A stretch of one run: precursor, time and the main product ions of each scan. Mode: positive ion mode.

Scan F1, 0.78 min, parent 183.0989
-----
mass_to_charge: 97.0638 height: 4
mass_to_charge: 97.9686 height: 19
mass_to_charge: 123.0446 height: 8
mass_to_charge: 139.0331 height: 4
mass_to_charge: 141.9601 height: 11
mass_to_charge: 143.0205 height: 4
mass_to_charge: 152.0506 height: 5
mass_to_charge: 153.0721 height: 4
mass_to_charge: 155.0698 height: 5
mass_to_charge: 156.1413 height: 7
mass_to_charge: 159.9690 height: 13
mass_to_charge: 167.0043 height: 4
mass_to_charge: 167.0711 height: 5
mass_to_charge: 183.0993 height: 100
-----

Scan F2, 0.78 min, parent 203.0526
-----
mass_to_charge: 86.0601 height: 11
mass_to_charge: 92.0019 height: 12
mass_to_charge: 97.0679 height: 10
mass_to_charge: 103.0367 height: 10
mass_to_charge: 130.0889 height: 9
mass_to_charge: 145.0509 height: 16
mass_to_charge: 149.0576 height: 10
mass_to_charge: 153.0106 height: 11
mass_to_charge: 161.9384 height: 10
mass_to_charge: 166.0653 height: 14
mass_to_charge: 184.1103 height: 12
mass_to_charge: 187.0895 height: 10
mass_to_charge: 193.0838 height: 11
mass_to_charge: 203.0521 height: 100
-----

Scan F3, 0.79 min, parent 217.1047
-----
mass_to_charge: 100.1095 height: 13
mass_to_charge: 113.0480 height: 12
mass_to_charge: 125.0948 height: 14
mass_to_charge: 132.1056 height: 13
mass_to_charge: 133.0923 height: 12
mass_to_charge: 142.0521 height: 17
mass_to_charge: 158.9945 height: 12
mass_to_charge: 165.1239 height: 12
mass_to_charge: 185.0502 height: 15
mass_to_charge: 185.0989 height: 12
mass_to_charge: 196.0091 height: 16
mass_to_charge: 197.9791 height: 12
mass_to_charge: 198.0462 height: 12
mass_to_charge: 217.1048 height: 100
-----

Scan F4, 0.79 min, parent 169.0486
-----
mass_to_charge: 110.0146 height: 16
mass_to_charge: 111.0455 height: 15
mass_to_charge: 124.9881 height: 23
mass_to_charge: 129.0208 height: 14
mass_to_charge: 137.0174 height: 15
mass_to_charge: 137.0454 height: 14
mass_to_charge: 141.0538 height: 66
mass_to_charge: 141.9763 height: 16
mass_to_charge: 144.9599 height: 13
mass_to_charge: 144.9935 height: 28
mass_to_charge: 147.0571 height: 14
mass_to_charge: 149.9655 height: 15
mass_to_charge: 151.0733 height: 27
mass_to_charge: 169.0489 height: 100
-----

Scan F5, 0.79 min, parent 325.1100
-----
mass_to_charge: 85.0285 height: 49
mass_to_charge: 128.0471 height: 25
mass_to_charge: 145.0516 height: 100
mass_to_charge: 147.0522 height: 23
mass_to_charge: 163.0595 height: 75
mass_to_charge: 169.9719 height: 23
mass_to_charge: 185.0881 height: 25
mass_to_charge: 192.0782 height: 47
mass_to_charge: 198.9649 height: 23
mass_to_charge: 267.0779 height: 22
mass_to_charge: 285.2770 height: 48
mass_to_charge: 289.0898 height: 29
mass_to_charge: 307.1893 height: 22
mass_to_charge: 323.1707 height: 22
-----

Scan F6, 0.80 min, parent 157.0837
-----
mass_to_charge: 96.0538 height: 12
mass_to_charge: 100.0260 height: 15
mass_to_charge: 121.0086 height: 11
mass_to_charge: 121.1092 height: 9
mass_to_charge: 123.0840 height: 11
mass_to_charge: 125.0181 height: 9
mass_to_charge: 126.0662 height: 13
mass_to_charge: 128.0224 height: 11
mass_to_charge: 128.9508 height: 9
mass_to_charge: 139.1034 height: 10
mass_to_charge: 141.0894 height: 11
mass_to_charge: 145.0294 height: 10
mass_to_charge: 151.0337 height: 11
mass_to_charge: 157.0838 height: 100
-----

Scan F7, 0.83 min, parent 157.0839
-----
mass_to_charge: 95.0879 height: 11
mass_to_charge: 96.0948 height: 13
mass_to_charge: 111.0829 height: 11
mass_to_charge: 132.0439 height: 9
mass_to_charge: 137.0244 height: 12
mass_to_charge: 138.0283 height: 12
mass_to_charge: 138.0550 height: 11
mass_to_charge: 139.0737 height: 15
mass_to_charge: 139.1069 height: 9
mass_to_charge: 141.0910 height: 14
mass_to_charge: 142.0356 height: 12
mass_to_charge: 145.0564 height: 10
mass_to_charge: 150.9935 height: 12
mass_to_charge: 157.0836 height: 100
-----

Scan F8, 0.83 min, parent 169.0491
-----
mass_to_charge: 98.0417 height: 12
mass_to_charge: 109.0316 height: 12
mass_to_charge: 111.0447 height: 12
mass_to_charge: 111.0824 height: 13
mass_to_charge: 123.0829 height: 11
mass_to_charge: 126.0299 height: 20
mass_to_charge: 132.0919 height: 13
mass_to_charge: 139.0405 height: 11
mass_to_charge: 140.0900 height: 13
mass_to_charge: 141.0547 height: 31
mass_to_charge: 151.0417 height: 24
mass_to_charge: 151.0741 height: 44
mass_to_charge: 158.0584 height: 12
mass_to_charge: 169.0491 height: 100
-----

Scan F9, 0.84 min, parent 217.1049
-----
mass_to_charge: 115.0415 height: 11
mass_to_charge: 141.0304 height: 13
mass_to_charge: 149.0746 height: 14
mass_to_charge: 157.0827 height: 13
mass_to_charge: 158.0784 height: 12
mass_to_charge: 174.9900 height: 20
mass_to_charge: 181.0935 height: 13
mass_to_charge: 184.0483 height: 14
mass_to_charge: 195.0584 height: 21
mass_to_charge: 196.0676 height: 12
mass_to_charge: 198.0826 height: 17
mass_to_charge: 205.0368 height: 12
mass_to_charge: 215.1154 height: 11
mass_to_charge: 217.1049 height: 100
-----

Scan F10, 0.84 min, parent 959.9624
-----
mass_to_charge: 229.0439 height: 27
mass_to_charge: 416.9419 height: 26
mass_to_charge: 440.9105 height: 25
mass_to_charge: 477.0722 height: 24
mass_to_charge: 524.1327 height: 31
mass_to_charge: 558.0720 height: 26
mass_to_charge: 560.5498 height: 27
mass_to_charge: 574.0731 height: 22
mass_to_charge: 595.1500 height: 24
mass_to_charge: 631.0359 height: 22
mass_to_charge: 641.0987 height: 25
mass_to_charge: 664.9393 height: 23
mass_to_charge: 957.9832 height: 42
mass_to_charge: 959.9705 height: 100
-----

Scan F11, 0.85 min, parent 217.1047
-----
mass_to_charge: 96.0460 height: 10
mass_to_charge: 137.0407 height: 10
mass_to_charge: 137.0966 height: 10
mass_to_charge: 148.0375 height: 10
mass_to_charge: 158.0834 height: 8
mass_to_charge: 162.0194 height: 8
mass_to_charge: 174.9426 height: 8
mass_to_charge: 183.1022 height: 8
mass_to_charge: 185.0800 height: 9
mass_to_charge: 199.1136 height: 9
mass_to_charge: 199.1322 height: 15
mass_to_charge: 206.0629 height: 10
mass_to_charge: 211.0670 height: 8
mass_to_charge: 217.1045 height: 100
-----

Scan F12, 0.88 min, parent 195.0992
-----
mass_to_charge: 97.0247 height: 47
mass_to_charge: 115.0735 height: 50
mass_to_charge: 125.0593 height: 100
mass_to_charge: 131.9914 height: 66
mass_to_charge: 136.0813 height: 68
mass_to_charge: 144.0375 height: 67
mass_to_charge: 149.1043 height: 50
mass_to_charge: 153.0156 height: 56
mass_to_charge: 172.9934 height: 63
mass_to_charge: 175.0268 height: 48
mass_to_charge: 176.0329 height: 53
mass_to_charge: 177.0552 height: 51
mass_to_charge: 182.0579 height: 49
mass_to_charge: 187.0298 height: 65
-----

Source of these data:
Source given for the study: environmental samples
Acquired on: maXis
Setting: houses along an urbanization gradient, Amazon
Material: house surface swab
Study: Amazon urbanization - housing analysis
